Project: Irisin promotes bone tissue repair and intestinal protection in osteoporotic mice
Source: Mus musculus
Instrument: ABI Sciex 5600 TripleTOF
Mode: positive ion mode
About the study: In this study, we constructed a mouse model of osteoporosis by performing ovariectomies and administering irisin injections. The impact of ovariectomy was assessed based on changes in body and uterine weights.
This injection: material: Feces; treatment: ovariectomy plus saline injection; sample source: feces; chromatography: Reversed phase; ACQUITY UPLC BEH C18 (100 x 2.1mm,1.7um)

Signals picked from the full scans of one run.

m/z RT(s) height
154.9902 404 3.8e6
99.0141 404 8.0e5
235.1694 405 3.5e6
110.5219 405 1.4e6
411.3261 406 1.7e6
229.1437 406 7.7e5
393.2615 406 3.3e6
371.2797 406 3.1e6
388.3059 406 8.2e5
271.2268 407 4.9e6
229.2402 407 4.3e6
299.2371 407 4.2e6
441.3371 407 3.1e6
317.2476 407 2.2e6
97.9918 407 1.4e6
540.4259 407 1.4e6
139.0179 407 1.3e6
253.2163 407 8.4e5
626.3671 408 4.4e6
277.2165 408 3.7e6
309.6826 408 1.9e6
389.2689 408 1.8e6
508.3403 408 7.5e5
299.2581 409 6.3e6
109.0226 409 1.1e6
179.1431 409 7.4e5
427.3576 410 3.0e6
451.3146 410 1.3e6
453.7921 410 8.1e5
442.8007 410 7.2e5
443.3525 411 3.8e6
840.5670 411 1.9e6
409.3466 411 1.8e6
375.2532 411 1.7e6
415.3211 411 1.6e6
433.3316 411 1.3e6
151.0754 411 1.1e6
429.3009 411 1.1e6
466.3294 411 3.2e6
258.2430 411 2.4e6
296.2302 411 1.0e6
431.7790 411 9.5e5
420.7877 411 7.0e5
184.0732 412 1.8e6
801.4971 412 1.2e6
796.5413 413 3.6e6
366.7224 413 2.0e6
779.5144 413 7.4e5
284.3314 413 2.6e6
369.2789 413 7.6e5
494.3229 414 5.3e6
295.2269 414 5.0e6
757.4702 414 2.3e6
735.4889 414 1.7e6
773.4449 414 8.4e5
365.2087 415 9.0e5
713.4445 416 3.4e6
691.4630 416 2.8e6
316.3092 416 1.2e6
356.3891 416 8.9e5
259.6315 416 7.9e5
78.7208 416 6.9e5
685.3928 416 2.1e6
249.1850 416 1.5e6
729.4191 416 1.2e6
397.3830 416 8.1e5
308.6747 416 7.7e5
669.4187 417 5.5e6
647.4365 417 4.8e6
211.2086 417 1.8e6
343.1956 417 1.5e6
413.3738 417 1.4e6
216.0633 417 1.4e6
111.0394 418 5.3e6
603.4106 418 6.8e6
504.3453 418 2.8e6
641.3666 418 2.6e6
321.1823 418 1.6e6
648.4685 418 8.4e5
263.2371 419 5.5e6
210.1327 419 1.2e6
245.2265 419 9.2e5
189.6194 419 7.0e5
359.2947 420 4.5e6
597.3400 420 3.1e6
330.2639 420 2.8e6
293.3001 420 1.9e6
299.1691 420 1.8e6
259.1393 420 1.8e6
604.4417 420 1.4e6
267.1254 420 1.4e6
370.4044 420 9.8e5
560.4163 421 1.7e6
277.1561 421 1.6e6
272.2584 421 1.2e6
454.3889 422 2.3e6
553.3135 422 2.3e6
425.3417 422 1.6e6
255.1430 422 1.2e6
223.9885 422 7.4e5
383.2794 422 6.2e6
546.3554 422 3.6e6
356.2794 422 2.4e6
227.1278 422 2.2e6
516.3898 422 2.2e6
509.2876 422 1.6e6
269.2475 422 1.3e6
361.2350 422 1.2e6
271.1541 422 1.1e6
465.2616 422 9.7e5
286.2377 422 9.5e5
405.2615 423 5.9e6
472.3635 423 2.3e6
110.5219 423 1.2e6
82.5376 423 9.3e5
440.3146 424 3.2e6
428.3376 424 1.2e6
495.3085 425 6.2e6
419.2429 426 1.8e6
110.5219 427 1.2e6
468.3449 428 8.8e5
298.3470 429 4.2e6
296.1466 430 5.8e6
288.1603 431 3.6e6
515.3136 431 1.6e6
523.3002 431 8.7e5
306.1519 431 7.5e5
518.3216 431 4.8e6
991.6727 431 2.6e6
276.6523 431 1.5e6
104.1074 431 8.5e5
267.6471 432 5.0e6
110.5219 432 1.3e6
524.3008 432 7.1e5
297.1465 433 1.6e6
423.3257 434 2.0e6
251.1643 434 7.2e5
247.1693 435 6.9e5
468.3088 436 4.6e6
361.2223 436 2.2e6
383.2040 436 1.1e6
259.6201 436 8.5e5
251.6340 437 1.5e6
397.3104 438 2.5e6
87.3997 438 9.3e5
149.0234 439 6.3e6
214.2166 439 1.3e6
279.1592 439 5.7e6
452.2835 439 1.2e6
285.2424 440 9.0e5
401.2688 440 8.2e5
411.3626 440 8.0e5
326.1966 441 9.7e5
386.3994 441 7.5e5
466.3308 441 2.8e6
298.2742 441 1.1e6
221.2426 441 8.6e5
228.2323 441 8.5e5
279.2321 443 6.2e6
331.2844 443 8.5e5
283.2423 444 3.5e6
644.3774 445 5.5e6
110.5219 447 9.1e5
344.2797 448 2.8e6
341.2840 448 4.5e6
182.9852 448 3.8e6
167.0129 448 1.8e6
455.3522 448 1.5e6
135.1168 448 1.5e6
323.2734 448 1.0e6
125.9864 448 9.7e5
223.1693 448 9.5e5
249.1850 448 8.5e5
263.2007 448 7.3e5
195.1380 448 7.2e5
177.1638 449 3.3e6
494.3607 449 1.1e6
209.1538 449 7.9e5
544.3373 453 2.1e6
280.6549 453 1.7e6
288.6411 453 8.3e5
298.3470 453 7.7e5
399.3261 455 5.7e6
455.3157 455 1.9e6
247.2421 456 4.3e6
211.1406 456 4.3e6
139.1118 456 3.3e6
396.2198 456 2.8e6
199.1693 456 2.4e6
153.1275 456 2.2e6
213.1849 456 1.9e6
167.1431 456 1.8e6
185.1536 456 1.8e6
227.2006 456 1.7e6
181.1587 456 1.7e6
171.1380 456 1.6e6
121.1013 456 1.3e6
157.1224 456 1.3e6
163.1481 456 1.2e6
400.2154 456 9.5e5
